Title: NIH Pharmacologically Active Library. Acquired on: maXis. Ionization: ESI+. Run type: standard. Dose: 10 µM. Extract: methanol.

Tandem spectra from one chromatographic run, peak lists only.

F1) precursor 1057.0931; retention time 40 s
  136.0707 | 45
  140.0710 | 38
  223.0658 | 48
  453.9587 | 35
  638.6484 | 31
  671.8525 | 31
  693.7517 | 23
  748.9600 | 25
  759.6682 | 34
  943.9395 | 37
  943.9984 | 100
  944.9398 | 35
  944.9971 | 30
  977.9139 | 25
  983.9229 | 28
  996.9825 | 30
  1013.9333 | 26
  1039.9485 | 34

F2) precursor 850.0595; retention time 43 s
  107.9673 | 11
  175.9936 | 12
  243.9453 | 12
  319.9393 | 12
  328.9479 | 11
  431.9567 | 15
  437.9212 | 13
  471.9911 | 20
  513.2990 | 8
  534.4300 | 16
  543.9594 | 14
  563.9843 | 16
  607.9974 | 17
  635.9807 | 12
  683.7443 | 9
  808.0048 | 100
  808.1593 | 17
  809.0132 | 23

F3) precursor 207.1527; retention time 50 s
  85.0809 | 12
  88.9535 | 25
  91.0512 | 76
  94.0573 | 33
  104.9587 | 19
  106.0672 | 21
  107.0591 | 29
  108.0975 | 38
  117.0557 | 21
  122.0936 | 26
  124.0853 | 34
  136.0774 | 100
  147.0986 | 26
  178.1226 | 19
  192.8823 | 18

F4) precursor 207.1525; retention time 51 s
  91.0512 | 35
  93.0570 | 37
  94.0862 | 29
  95.0772 | 32
  106.0668 | 38
  108.0817 | 100
  109.0660 | 35
  117.0621 | 42
  122.0936 | 29
  123.0168 | 35
  123.1051 | 23
  130.0618 | 30
  134.0043 | 47
  136.0726 | 70
  137.0814 | 28
  138.9613 | 30
  187.1159 | 40
  203.9437 | 23

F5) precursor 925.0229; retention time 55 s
  175.9908 | 2
  319.9324 | 4
  320.9169 | 3
  321.9340 | 6
  342.9346 | 3
  433.9505 | 4
  451.9469 | 2
  452.9198 | 2
  453.9434 | 5
  545.9571 | 5
  566.9615 | 2
  657.9797 | 5
  677.9747 | 15
  678.9637 | 4
  789.9949 | 15
  790.9952 | 5
  922.0118 | 100
  923.0145 | 37

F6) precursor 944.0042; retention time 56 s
  101.0123 | 55
  242.8767 | 49
  442.4972 | 28
  488.7974 | 35
  563.9220 | 24
  570.8292 | 26
  577.4436 | 27
  607.8541 | 36
  639.7999 | 29
  658.9707 | 32
  677.4140 | 28
  761.7751 | 24
  780.9390 | 37
  789.9751 | 34
  812.8666 | 33
  830.0075 | 24
  840.2337 | 28
  943.9940 | 100

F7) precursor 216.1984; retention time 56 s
  113.9584 | 61
  116.1037 | 100
  116.9351 | 41
  146.8910 | 21
  150.9323 | 42
  174.9809 | 44
  176.9319 | 55
  177.9234 | 22
  186.9280 | 36

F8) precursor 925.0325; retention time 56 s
  247.9299 | 3
  321.9296 | 7
  339.9379 | 3
  341.9316 | 4
  423.9850 | 3
  433.9474 | 3
  435.3463 | 2
  453.9480 | 4
  545.9552 | 4
  565.9601 | 6
  677.9767 | 9
  678.9820 | 3
  789.9889 | 8
  791.0005 | 5
  791.9948 | 3
  921.8516 | 3
  922.0130 | 100
  923.0099 | 32

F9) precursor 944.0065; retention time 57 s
  146.9971 | 27
  215.0331 | 20
  217.1161 | 20
  319.8142 | 25
  349.8110 | 31
  384.9384 | 27
  407.9237 | 21
  424.4645 | 28
  442.4846 | 27
  445.7982 | 31
  451.4808 | 27
  498.4991 | 31
  502.9214 | 22
  534.4429 | 20
  565.6626 | 27
  669.9031 | 25
  740.7516 | 22
  943.9928 | 100

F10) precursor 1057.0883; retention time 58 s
  136.0744 | 24
  195.0776 | 21
  407.4295 | 24
  468.8306 | 18
  529.4166 | 16
  575.1168 | 17
  663.9102 | 20
  713.7662 | 18
  756.7025 | 17
  764.8214 | 19
  765.1957 | 22
  823.9978 | 21
  844.6181 | 20
  942.7891 | 17
  944.0032 | 100
  944.0741 | 19
  945.0056 | 19
  945.5288 | 17

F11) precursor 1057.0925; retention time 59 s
  89.9852 | 16
  136.0763 | 100
  139.0129 | 19
  405.1190 | 11
  502.0874 | 13
  544.8365 | 13
  564.6693 | 15
  593.4652 | 15
  706.1144 | 21
  730.7379 | 16
  790.0426 | 14
  803.1420 | 12
  850.2675 | 17
  857.5023 | 12
  870.5130 | 21
  943.7982 | 11
  943.9862 | 63
  944.9593 | 11

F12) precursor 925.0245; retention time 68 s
  247.9386 | 4
  307.9844 | 2
  321.9250 | 3
  411.9429 | 3
  412.9478 | 2
  433.9358 | 2
  453.9508 | 5
  545.9472 | 4
  565.9675 | 8
  566.9529 | 4
  658.0872 | 2
  677.9803 | 10
  789.9921 | 11
  790.9943 | 5
  807.9974 | 2
  882.3084 | 2
  922.0099 | 100
  923.0163 | 35

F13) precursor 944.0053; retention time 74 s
  380.8494 | 24
  390.7119 | 22
  414.8793 | 22
  507.4801 | 31
  565.9611 | 13
  649.7661 | 12
  650.8218 | 10
  655.6594 | 17
  655.9805 | 23
  692.7450 | 21
  731.9542 | 19
  788.7005 | 18
  810.0039 | 30
  827.7101 | 25
  902.0150 | 26
  903.0195 | 15
  921.9934 | 18
  943.9987 | 100

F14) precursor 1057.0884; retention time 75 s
  55.0115 | 40
  136.0773 | 100
  137.0837 | 34
  140.0685 | 30
  501.3340 | 21
  528.0851 | 23
  538.8785 | 16
  663.7668 | 16
  753.8859 | 22
  772.8622 | 38
  832.5959 | 22
  924.8843 | 21
  934.8740 | 9
  943.9686 | 55
  944.0103 | 78
  944.8194 | 10
  945.0094 | 54
  1016.2469 | 35

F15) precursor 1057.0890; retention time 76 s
  107.9651 | 27
  136.0693 | 27
  138.0548 | 21
  373.3785 | 18
  389.1752 | 23
  454.1618 | 24
  488.4325 | 24
  605.8540 | 24
  669.9343 | 20
  690.1021 | 17
  735.9712 | 22
  808.6224 | 18
  820.2318 | 24
  878.7946 | 21
  895.9521 | 17
  928.1011 | 20
  944.0031 | 100
  1013.1277 | 20

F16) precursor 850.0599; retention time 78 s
  308.1731 | 44
  373.0055 | 33
  393.7904 | 36
  409.9765 | 44
  470.5734 | 37
  490.1670 | 37
  500.9819 | 35
  523.9734 | 47
  543.9647 | 35
  563.9363 | 41
  564.9576 | 41
  656.0007 | 37
  668.1530 | 35
  695.0464 | 36
  714.8408 | 34
  808.0128 | 100
  808.0855 | 44
  809.0158 | 74

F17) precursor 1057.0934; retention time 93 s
  95.0093 | 22
  136.0724 | 100
  348.9889 | 20
  383.9317 | 17
  492.0546 | 20
  553.0665 | 37
  599.7652 | 30
  840.2683 | 17
  847.8893 | 19
  885.2784 | 13
  923.0328 | 18
  932.0157 | 21
  943.9973 | 83
  944.9822 | 13
  946.0001 | 13
  946.1715 | 13
  948.0151 | 15
  1038.9397 | 17

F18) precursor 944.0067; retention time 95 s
  135.0039 | 84
  207.9338 | 95
  363.9249 | 100
  421.7834 | 70
  444.8369 | 75
  464.7332 | 93
  490.8373 | 70
  492.7882 | 70
  533.7903 | 75
  576.8035 | 80
  618.7375 | 68
  673.0807 | 64
  761.3475 | 98
  783.2941 | 84
  816.6623 | 64
  902.0035 | 64
  921.9879 | 80
  938.6147 | 77

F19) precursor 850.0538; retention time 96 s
  155.0656 | 26
  346.9842 | 26
  368.9920 | 33
  442.4179 | 30
  445.8026 | 35
  451.9367 | 31
  515.9519 | 33
  543.9791 | 38
  559.8226 | 25
  583.9906 | 36
  641.7953 | 32
  655.9805 | 27
  677.9998 | 31
  678.6321 | 24
  807.9971 | 100
  808.5262 | 25
  808.8715 | 26
  809.5169 | 26

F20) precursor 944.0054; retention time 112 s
  132.1516 | 46
  135.0038 | 73
  419.9012 | 88
  424.9653 | 69
  428.3981 | 33
  442.4850 | 48
  452.5009 | 86
  578.7217 | 69
  604.1947 | 69
  608.7431 | 100
  652.7123 | 52
  703.7737 | 85
  722.7117 | 73
  739.5935 | 58
  769.9771 | 44
  847.3801 | 27
  858.9545 | 67
  903.0259 | 48

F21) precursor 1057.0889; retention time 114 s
  72.0856 | 23
  126.0663 | 22
  136.0722 | 27
  140.0732 | 33
  527.7191 | 23
  615.8196 | 10
  791.7327 | 19
  808.8026 | 26
  854.9396 | 18
  861.0492 | 21
  921.7153 | 21
  943.5350 | 18
  943.9967 | 100
  945.0033 | 47
  945.9758 | 17
  946.3492 | 8
  946.9924 | 23
  1039.9409 | 23

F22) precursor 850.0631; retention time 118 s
  175.9856 | 17
  226.9558 | 16
  236.9612 | 18
  245.9542 | 21
  250.1797 | 20
  339.9431 | 20
  442.0037 | 16
  448.8167 | 26
  452.9413 | 18
  476.1292 | 16
  543.9761 | 16
  583.6542 | 15
  637.5120 | 17
  675.9650 | 20
  676.0012 | 22
  677.0209 | 16
  807.9938 | 100
  808.9902 | 26

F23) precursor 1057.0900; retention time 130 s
  136.0730 | 42
  137.0698 | 16
  140.0497 | 17
  276.9638 | 11
  588.8054 | 11
  637.0897 | 11
  670.8104 | 11
  789.9587 | 16
  871.3294 | 13
  914.2383 | 12
  921.9935 | 12
  942.1664 | 13
  943.9945 | 100
  945.0014 | 31
  945.0411 | 14
  946.0190 | 16
  946.5577 | 15
  1012.0070 | 12

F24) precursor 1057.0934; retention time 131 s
  125.0539 | 13
  136.0715 | 56
  138.1578 | 14
  629.0326 | 15
  669.7336 | 16
  677.6269 | 10
  746.6846 | 10
  783.7563 | 12
  807.9946 | 11
  811.8121 | 12
  889.4470 | 13
  943.8018 | 14
  943.9955 | 100
  944.9904 | 25
  945.1501 | 13
  945.9712 | 16
  977.9383 | 19
  1039.9159 | 11

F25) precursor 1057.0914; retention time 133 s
  134.9414 | 19
  136.0769 | 54
  137.0780 | 25
  220.9158 | 20
  385.4738 | 13
  524.6606 | 21
  638.1251 | 23
  713.4796 | 20
  780.5613 | 32
  814.7180 | 17
  820.5627 | 15
  878.0928 | 14
  902.6071 | 17
  922.0359 | 25
  943.9856 | 100
  944.9946 | 48
  947.9728 | 15
  1006.9925 | 15

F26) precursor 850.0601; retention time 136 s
  134.9344 | 21
  340.9269 | 23
  423.8375 | 21
  451.9419 | 24
  517.6814 | 20
  543.9633 | 15
  546.8357 | 28
  563.9788 | 24
  583.9904 | 18
  588.0423 | 16
  611.7861 | 13
  675.9755 | 21
  694.0016 | 19
  774.1130 | 12
  808.0119 | 100
  808.1581 | 14
  809.0063 | 47
  813.1107 | 15

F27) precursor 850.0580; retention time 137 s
  96.9298 | 49
  190.1199 | 48
  319.9247 | 40
  339.9393 | 43
  353.9629 | 58
  363.9856 | 42
  402.0604 | 64
  411.4973 | 54
  431.7495 | 51
  464.2527 | 37
  471.8567 | 58
  564.9153 | 35
  653.7193 | 43
  675.9799 | 94
  676.7256 | 37
  677.9688 | 41
  808.0121 | 100
  809.0247 | 41

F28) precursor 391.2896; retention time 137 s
  120.9594 | 23
  121.0250 | 26
  147.0021 | 23
  148.8199 | 20
  148.8903 | 33
  149.0244 | 100
  272.0637 | 23

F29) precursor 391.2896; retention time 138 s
  97.9179 | 28
  103.9762 | 37
  119.9175 | 23
  121.1017 | 16
  126.9842 | 23
  149.0228 | 100
  150.0290 | 32
  151.0277 | 31
  167.0356 | 31
  181.0860 | 23
  198.0439 | 37
  268.8332 | 33
  271.8405 | 30
  330.0170 | 28

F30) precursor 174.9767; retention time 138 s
  120.9397 | 51
  125.0049 | 45
  138.9496 | 44
  156.9691 | 100
  160.0293 | 41
  174.9770 | 42

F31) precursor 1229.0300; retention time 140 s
  115.0382 | 48
  194.9860 | 34
  296.0145 | 25
  307.1607 | 33
  319.9460 | 34
  424.9159 | 42
  468.3741 | 35
  628.9426 | 36
  658.9556 | 33
  720.9361 | 38
  872.9810 | 25
  895.6781 | 57
  965.0226 | 23
  985.0211 | 35
  985.9333 | 25
  1024.6073 | 35
  1096.9772 | 100
  1212.9468 | 32

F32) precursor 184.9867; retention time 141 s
  56.0467 | 47
  97.9660 | 39
  100.9603 | 29
  104.9587 | 15
  113.9669 | 25
  115.9665 | 24
  116.9743 | 100
  118.9706 | 51
  124.9848 | 9
  128.9632 | 33

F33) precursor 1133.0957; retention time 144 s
  107.9631 | 37
  209.1237 | 26
  212.0807 | 100
  213.0737 | 30
  219.1239 | 29
  259.1103 | 20
  456.1408 | 26
  574.6307 | 29
  662.7319 | 23
  675.9391 | 20
  694.1710 | 23
  744.6685 | 19
  903.5704 | 27
  921.9940 | 17
  943.9576 | 20
  944.0310 | 23
  963.5400 | 41
  1062.5972 | 23

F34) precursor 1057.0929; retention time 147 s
  107.9692 | 37
  134.9644 | 30
  136.0766 | 50
  358.0031 | 47
  492.8938 | 26
  527.9431 | 28
  676.9945 | 26
  678.6267 | 28
  697.9352 | 27
  719.7126 | 23
  753.0989 | 25
  854.6777 | 29
  882.9824 | 26
  944.0098 | 100
  944.9688 | 50
  946.0613 | 24
  1008.5335 | 27
  1040.0178 | 24

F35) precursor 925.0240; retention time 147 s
  131.8999 | 4
  229.9303 | 5
  247.9328 | 4
  248.9188 | 3
  250.9191 | 5
  321.9318 | 7
  339.9435 | 4
  453.9489 | 6
  454.9302 | 4
  565.9633 | 8
  655.9755 | 8
  658.9775 | 4
  677.9711 | 14
  789.9878 | 20
  790.9971 | 7
  922.0092 | 100
  923.0120 | 60
  925.0254 | 5

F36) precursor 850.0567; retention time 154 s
  111.9721 | 26
  153.0079 | 28
  161.0277 | 28
  235.9907 | 25
  245.9352 | 35
  266.9111 | 28
  312.3904 | 24
  348.9739 | 21
  408.9654 | 22
  514.0784 | 30
  563.9708 | 46
  579.8464 | 31
  675.9860 | 25
  694.0389 | 22
  695.9993 | 24
  705.9816 | 22
  808.0016 | 100
  808.9874 | 40

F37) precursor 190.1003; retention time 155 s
  68.9454 | 17
  103.0285 | 18
  104.9688 | 31
  105.0418 | 100
  109.0991 | 36
  121.0423 | 47
  123.0565 | 22
  130.9643 | 27
  132.0850 | 17
  139.8871 | 23
  143.0116 | 17
  146.0960 | 17
  174.9677 | 29

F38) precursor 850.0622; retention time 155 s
  152.9980 | 24
  164.9150 | 22
  212.9368 | 33
  353.7939 | 24
  359.9487 | 26
  389.9370 | 22
  439.9802 | 22
  446.6851 | 17
  455.8086 | 18
  501.0083 | 17
  523.9445 | 19
  563.9785 | 17
  603.5092 | 16
  628.0040 | 21
  675.9714 | 23
  681.4030 | 16
  808.0056 | 100
  809.9792 | 21

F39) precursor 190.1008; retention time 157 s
  95.0578 | 22
  105.0450 | 100
  114.0923 | 30
  119.0603 | 30
  120.9483 | 22
  121.0406 | 62
  122.1486 | 5
  123.0587 | 25
  124.9515 | 19
  136.9462 | 18
  137.0371 | 28
  145.0107 | 19
  145.0803 | 20
  150.9152 | 16
  168.0738 | 29

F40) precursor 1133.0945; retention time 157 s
  135.1610 | 11
  206.9733 | 10
  211.8260 | 11
  211.9535 | 11
  212.0777 | 100
  213.0806 | 16
  215.0477 | 13
  230.0854 | 12
  410.0772 | 13
  441.2881 | 13
  513.8710 | 9
  542.7663 | 18
  683.7849 | 12
  794.9840 | 13
  866.1902 | 9
  873.9630 | 16
  890.2954 | 13
  943.9589 | 21

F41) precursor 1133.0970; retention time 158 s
  191.0789 | 18
  210.0773 | 10
  212.0817 | 100
  213.0794 | 11
  398.8542 | 21
  498.4906 | 21
  612.6729 | 15
  657.9600 | 12
  661.8302 | 13
  870.8538 | 12
  881.0265 | 20
  896.7449 | 12
  917.8768 | 14
  922.0239 | 9
  943.9990 | 13
  945.0093 | 15
  945.9946 | 14
  1061.0997 | 14

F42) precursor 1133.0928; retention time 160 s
  79.9738 | 9
  133.9836 | 19
  184.8089 | 10
  209.1120 | 13
  212.0801 | 100
  213.0834 | 27
  217.0722 | 13
  223.0835 | 11
  398.8700 | 12
  434.4291 | 17
  446.8705 | 9
  677.9997 | 11
  736.7812 | 11
  772.7681 | 14
  816.2011 | 10
  851.6433 | 9
  943.9960 | 17
  945.0059 | 9

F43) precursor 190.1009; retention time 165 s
  63.9972 | 15
  91.0645 | 18
  93.0447 | 38
  94.0418 | 16
  95.0638 | 17
  103.0468 | 19
  105.0460 | 100
  106.0468 | 61
  114.0945 | 17
  117.0514 | 16
  120.0548 | 18
  121.0414 | 79
  122.0468 | 18
  123.0574 | 24
  128.0518 | 16
  137.0278 | 18
  147.0672 | 17
  162.1055 | 22

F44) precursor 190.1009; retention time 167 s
  60.8944 | 12
  67.9263 | 14
  93.0428 | 13
  95.0617 | 24
  95.0658 | 13
  100.9043 | 14
  101.9587 | 12
  103.0296 | 14
  104.0473 | 11
  105.0448 | 100
  106.0424 | 20
  120.0047 | 12
  121.0404 | 82
  122.0350 | 11
  123.0588 | 21
  133.0843 | 14
  134.9529 | 16
  145.0779 | 12

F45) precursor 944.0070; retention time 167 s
  120.9966 | 62
  381.1641 | 41
  414.2593 | 50
  428.4144 | 100
  491.9179 | 68
  554.7906 | 47
  566.9085 | 58
  666.7802 | 65
  681.9285 | 62
  708.2737 | 70
  720.7972 | 44
  741.7382 | 44
  745.0483 | 44
  806.1059 | 45
  904.0245 | 53
  917.1893 | 48
  922.0479 | 45
  923.0272 | 47

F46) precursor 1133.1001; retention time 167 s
  71.8914 | 9
  94.0997 | 10
  95.9408 | 8
  145.0875 | 7
  147.1107 | 7
  187.0587 | 7
  212.0803 | 100
  213.0832 | 12
  270.9847 | 12
  635.7491 | 6
  774.7557 | 9
  856.7040 | 8
  943.5719 | 7
  943.9985 | 11
  944.9700 | 11
  945.9638 | 6
  959.2074 | 8
  1109.9751 | 6

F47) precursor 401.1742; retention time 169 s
  181.0405 | 11
  206.1067 | 12
  212.0814 | 100
  213.0865 | 15
  214.0887 | 12
  228.9992 | 17
  250.9578 | 12
  254.9049 | 14
  322.0321 | 6
  355.2146 | 11

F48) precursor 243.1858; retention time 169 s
  53.8939 | 17
  82.9847 | 18
  101.0224 | 22
  101.0409 | 9
  102.0924 | 100
  123.1183 | 74
  124.1187 | 20
  128.1059 | 12
  178.1094 | 30

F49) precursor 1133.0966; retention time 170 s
  64.9866 | 7
  143.9535 | 10
  174.0950 | 7
  212.0809 | 100
  212.1276 | 6
  213.0836 | 17
  226.9498 | 7
  259.0718 | 7
  301.1596 | 8
  553.8069 | 5
  799.1316 | 11
  803.0184 | 5
  846.8589 | 5
  913.7333 | 7
  943.9716 | 7
  943.9890 | 7
  944.9730 | 5
  945.0222 | 6

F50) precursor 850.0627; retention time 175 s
  236.9487 | 30
  294.9743 | 32
  318.9321 | 39
  323.1686 | 30
  481.8741 | 38
  521.8558 | 41
  544.0049 | 29
  551.9811 | 32
  563.9315 | 28
  575.9333 | 28
  584.8371 | 40
  587.7671 | 31
  635.9545 | 38
  648.6046 | 32
  675.9954 | 28
  695.9910 | 29
  807.9932 | 100
  809.1371 | 29

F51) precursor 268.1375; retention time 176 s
  99.0417 | 23
  126.0573 | 29
  152.0762 | 21
  165.0684 | 24
  178.0216 | 22
  189.0742 | 21
  190.0847 | 41
  191.0872 | 100
  192.0910 | 27
  195.0831 | 21
  202.8734 | 21
  203.0832 | 21
  205.0626 | 22
  219.0818 | 34
  220.0779 | 23
  236.8690 | 23
  237.0920 | 23
  238.0927 | 21

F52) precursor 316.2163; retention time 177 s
  95.0927 | 10
  102.0938 | 100
  103.0972 | 10
  108.0788 | 11
  110.0964 | 16
  115.0375 | 10
  123.1185 | 10
  123.1492 | 12
  128.1082 | 10
  129.1144 | 10
  137.0603 | 11
  145.0515 | 11
  154.0165 | 18
  193.0647 | 11
  206.9160 | 12
  208.9105 | 12
  227.8860 | 14
  262.0539 | 10

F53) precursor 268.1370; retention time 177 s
  73.8947 | 28
  94.1113 | 21
  105.8619 | 22
  121.0819 | 19
  165.0710 | 24
  176.0488 | 22
  182.0916 | 22
  189.0658 | 25
  190.0741 | 36
  191.0834 | 88
  192.0860 | 28
  202.1144 | 17
  218.0797 | 18
  219.0838 | 100
  220.0675 | 23
  225.1332 | 18
  237.0906 | 57
  238.0866 | 23

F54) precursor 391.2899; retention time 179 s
  62.0067 | 18
  79.9596 | 7
  116.1111 | 21
  123.1173 | 19
  136.0696 | 14
  149.0237 | 100
  159.0714 | 16
  178.9683 | 17
  216.1202 | 19
  216.9578 | 21
  237.0192 | 8
  240.9389 | 18
  251.8918 | 28
  389.1476 | 15

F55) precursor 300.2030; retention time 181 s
  57.0855 | 34
  99.0457 | 28
  102.0903 | 28
  123.1158 | 31
  143.0960 | 65
  145.0539 | 37
  156.1007 | 35
  159.0652 | 28
  169.0971 | 23
  201.0858 | 24
  202.1060 | 100
  204.2422 | 23
  216.1226 | 31
  227.1462 | 33
  230.1751 | 32
  255.0350 | 36
  263.1527 | 23
  275.1284 | 23

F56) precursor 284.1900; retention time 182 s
  100.0524 | 24
  101.0363 | 17
  114.0923 | 25
  121.1016 | 17
  123.1164 | 22
  124.1186 | 17
  131.9548 | 19
  137.0582 | 17
  143.0932 | 20
  145.0509 | 54
  146.0493 | 25
  162.0750 | 17
  176.1544 | 19
  202.0777 | 18
  202.1064 | 100
  215.0244 | 17
  228.1294 | 17
  239.0458 | 18

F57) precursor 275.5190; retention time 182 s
  93.0600 | 27
  99.0417 | 52
  123.1174 | 55
  145.0528 | 100
  146.0624 | 45
  150.9445 | 47
  161.9053 | 55
  171.9586 | 44
  183.9117 | 52
  194.1198 | 38
  194.9053 | 37
  195.9069 | 41
  198.9336 | 79
  202.1073 | 63
  203.1032 | 41
  212.0285 | 44
  216.9427 | 56
  252.9479 | 46

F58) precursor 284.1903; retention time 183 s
  72.8837 | 21
  86.9359 | 18
  99.0476 | 17
  102.0953 | 19
  123.1169 | 44
  126.0630 | 16
  137.0636 | 30
  143.0936 | 24
  145.0514 | 67
  162.0776 | 22
  195.0332 | 15
  195.1721 | 18
  202.1108 | 100
  203.1104 | 30
  203.1400 | 20
  210.1378 | 16
  219.0295 | 17
  228.1264 | 20

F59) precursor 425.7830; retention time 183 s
  53.9947 | 34
  123.1199 | 46
  137.0557 | 36
  138.0643 | 41
  140.9248 | 34
  145.0477 | 78
  156.9798 | 34
  184.1316 | 37
  202.1114 | 100
  203.1075 | 33
  257.1594 | 37
  258.1338 | 39
  285.1843 | 40
  298.1859 | 29
  313.0029 | 40
  324.2210 | 37
  326.2026 | 32
  331.2074 | 31

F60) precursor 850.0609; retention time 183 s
  145.0563 | 39
  308.9669 | 27
  319.9495 | 25
  323.2330 | 27
  389.9411 | 23
  398.1309 | 25
  453.0002 | 27
  454.9467 | 24
  466.0810 | 30
  475.0264 | 24
  562.9064 | 23
  563.9598 | 23
  569.3513 | 23
  632.7715 | 26
  655.9802 | 23
  807.9980 | 100
  809.0410 | 24
  809.9957 | 28

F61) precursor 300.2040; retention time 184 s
  54.8935 | 15
  56.0363 | 19
  99.0516 | 25
  101.9506 | 20
  102.0918 | 100
  116.0436 | 28
  123.0764 | 21
  123.1177 | 42
  143.9820 | 17
  145.0496 | 35
  159.0652 | 20
  164.0982 | 23
  187.9935 | 22
  188.8568 | 16
  197.0674 | 22
  202.1083 | 93
  216.1262 | 24
  223.0923 | 16

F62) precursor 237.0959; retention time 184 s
  152.0664 | 7
  156.9722 | 21
  165.0689 | 28
  168.9729 | 21
  176.0329 | 21
  179.0961 | 18
  189.0683 | 97
  190.0753 | 21
  190.8697 | 10
  191.0854 | 100
  192.0812 | 21
  193.0896 | 23
  198.9354 | 17
  199.7756 | 16
  200.0619 | 16
  214.9543 | 27
  219.0800 | 53
  221.0932 | 19

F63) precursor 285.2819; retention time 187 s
  102.0912 | 48
  103.0870 | 17
  123.1150 | 23
  140.9861 | 15
  145.0477 | 100
  165.9850 | 18
  182.0968 | 14
  198.9661 | 21
  201.9049 | 10
  202.1029 | 28
  202.1294 | 10
  203.1115 | 19
  228.1202 | 14
  234.0652 | 16
  239.0220 | 22
  251.8663 | 16

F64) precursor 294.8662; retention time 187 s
  95.0887 | 19
  99.0099 | 20
  99.0396 | 16
  101.0282 | 16
  102.0921 | 15
  123.1152 | 61
  128.1146 | 18
  143.0974 | 28
  144.0620 | 17
  145.0507 | 33
  151.0152 | 18
  158.0787 | 15
  160.1322 | 19
  184.1356 | 23
  202.1091 | 100
  206.0607 | 17
  216.1205 | 27
  293.1754 | 17

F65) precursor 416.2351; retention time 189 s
  63.0359 | 14
  99.0377 | 16
  102.0890 | 14
  115.0402 | 29
  123.1178 | 55
  145.0504 | 15
  153.8732 | 16
  159.0635 | 34
  184.1005 | 16
  207.9220 | 18
  216.1231 | 100
  242.7742 | 16
  301.0888 | 41
  303.0963 | 16
  304.1575 | 14
  329.1060 | 14
  398.1687 | 36
  399.1921 | 14

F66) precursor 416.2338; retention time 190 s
  54.9274 | 33
  95.0869 | 33
  145.0517 | 63
  159.0709 | 34
  162.0765 | 30
  171.0645 | 33
  203.1060 | 30
  216.1264 | 32
  258.0730 | 31
  283.0716 | 32
  283.1151 | 36
  299.1077 | 30
  302.0879 | 56
  327.0911 | 34
  374.3982 | 32
  390.0905 | 30
  398.1707 | 100
  399.1842 | 30

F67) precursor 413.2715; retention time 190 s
  102.0873 | 26
  145.0527 | 100
  156.1032 | 26
  172.0421 | 26
  181.0725 | 29
  189.0209 | 28
  202.1083 | 34
  216.1260 | 27
  271.0829 | 28
  283.0771 | 37
  293.1143 | 33
  300.6966 | 38
  301.0867 | 26
  302.0891 | 27
  317.0830 | 25
  322.2033 | 30
  370.1511 | 25
  398.1734 | 30

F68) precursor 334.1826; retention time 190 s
  118.0374 | 17
  120.0582 | 100
  122.0540 | 13
  123.1161 | 17
  146.0771 | 17
  169.8692 | 12
  199.1320 | 15
  218.9882 | 19
  258.1754 | 17
  266.0242 | 14
  268.8918 | 24
  269.1693 | 6
  307.9424 | 22
  313.1965 | 12
  321.2145 | 15

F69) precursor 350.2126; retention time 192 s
  102.0929 | 65
  115.0381 | 51
  123.1206 | 97
  125.1295 | 43
  126.0529 | 46
  143.0960 | 56
  145.0473 | 49
  156.1031 | 57
  159.0643 | 51
  176.0858 | 47
  185.0444 | 43
  202.1069 | 100
  203.1102 | 49
  204.1085 | 50
  209.0745 | 48
  216.1250 | 81
  245.1509 | 45
  261.9241 | 51

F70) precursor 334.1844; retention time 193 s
  63.8921 | 31
  94.0225 | 32
  95.0892 | 26
  102.0913 | 29
  115.0403 | 32
  120.0585 | 100
  121.0622 | 25
  122.0563 | 62
  123.1139 | 30
  133.0567 | 23
  135.9071 | 26
  146.0707 | 25
  154.0684 | 29
  179.9494 | 29
  183.1136 | 32
  215.1294 | 31
  276.9106 | 31
  288.8807 | 34

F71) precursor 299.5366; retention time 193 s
  99.0476 | 51
  115.0419 | 41
  115.0680 | 40
  116.1066 | 100
  123.1168 | 45
  124.1245 | 40
  125.0627 | 33
  143.0971 | 45
  145.0419 | 45
  151.0961 | 35
  159.0789 | 40
  178.9230 | 38
  198.9326 | 65
  202.1069 | 68
  202.1456 | 38
  210.8857 | 39
  216.1285 | 55
  230.9306 | 58

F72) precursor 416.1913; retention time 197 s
  61.0171 | 30
  137.0649 | 33
  151.1401 | 35
  169.0556 | 32
  202.1041 | 30
  208.1086 | 33
  233.8248 | 33
  236.9516 | 32
  251.0836 | 33
  265.8456 | 31
  268.8003 | 30
  270.9058 | 31
  281.1059 | 39
  301.0874 | 100
  315.1027 | 30
  318.3848 | 37
  333.0098 | 31
  398.1688 | 89

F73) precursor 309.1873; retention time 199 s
  96.0811 | 30
  99.0454 | 32
  101.0182 | 28
  102.0913 | 34
  119.9043 | 31
  120.0555 | 64
  122.0547 | 64
  123.1201 | 72
  151.0251 | 31
  159.0662 | 100
  191.0153 | 43
  202.1042 | 55
  203.1087 | 30
  216.1200 | 32
  216.9430 | 30
  284.0198 | 30
  286.9454 | 30
  298.8769 | 28

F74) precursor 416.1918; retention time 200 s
  131.0441 | 18
  139.0974 | 16
  167.0844 | 16
  202.0984 | 17
  207.0019 | 19
  220.0734 | 16
  228.9297 | 15
  230.0664 | 17
  239.9483 | 16
  247.2635 | 17
  255.0732 | 18
  262.8912 | 16
  301.0848 | 100
  320.8971 | 16
  324.0837 | 18
  326.2278 | 17
  398.1705 | 52
  399.1738 | 17
